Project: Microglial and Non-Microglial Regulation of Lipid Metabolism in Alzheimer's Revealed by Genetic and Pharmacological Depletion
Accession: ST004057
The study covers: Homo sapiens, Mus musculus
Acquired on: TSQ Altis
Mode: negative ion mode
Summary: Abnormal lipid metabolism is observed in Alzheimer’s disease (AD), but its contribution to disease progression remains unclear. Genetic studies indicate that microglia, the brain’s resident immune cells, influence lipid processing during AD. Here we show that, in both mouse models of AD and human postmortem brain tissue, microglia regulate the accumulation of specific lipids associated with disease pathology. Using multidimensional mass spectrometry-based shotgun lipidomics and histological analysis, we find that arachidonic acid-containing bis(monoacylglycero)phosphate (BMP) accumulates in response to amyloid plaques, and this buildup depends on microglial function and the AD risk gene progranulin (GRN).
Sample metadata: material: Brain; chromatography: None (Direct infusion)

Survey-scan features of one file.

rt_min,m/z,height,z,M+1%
0.03,718.6,3.7e4,-,-
0.03,675.5,8.6e3,-,-
0.04,725.7,2.8e4,-,-
0.04,699.3,1.5e4,-,-
0.05,625.5,9.4e3,-,-
0.07,730.4,7.4e4,-,-
0.07,698.3,1.3e4,-,-
0.07,616.2,1.2e4,-,-
0.07,674.9,9.8e3,-,-
0.08,979.5,3.3e4,-,-
0.08,723.8,2.4e4,-,-
0.08,668.3,1.3e4,-,-
0.08,620.8,1.3e4,-,-
0.08,649.1,1.1e4,-,-
0.08,955.8,1.0e4,-,-
0.08,677.1,7.8e3,-,-
0.09,609.3,1.1e4,-,-
0.09,618.5,1.0e4,-,-
0.09,705.7,9.0e3,-,-
0.11,759.9,1.8e4,-,-
0.11,931.0,1.6e4,-,-
0.11,677.7,1.0e4,-,-
0.11,611.3,9.8e3,-,-
0.12,660.9,2.0e4,-,-
0.12,676.4,1.0e4,-,-
0.12,675.5,8.9e3,-,-
0.12,617.3,8.5e3,-,-
0.13,978.7,2.3e4,-,-
0.13,682.9,1.6e4,-,-
0.13,654.2,1.3e4,-,-
0.13,615.1,1.1e4,-,-
0.13,662.3,1.0e4,-,-
0.15,897.2,2.9e4,-,-
0.15,819.1,2.8e4,-,-
0.15,930.4,2.7e4,-,-
0.15,843.5,2.2e4,-,-
0.15,696.3,1.7e4,-,-
0.15,689.5,1.4e4,-,-
0.16,757.9,1.9e4,-,-
0.16,911.8,1.2e4,-,-
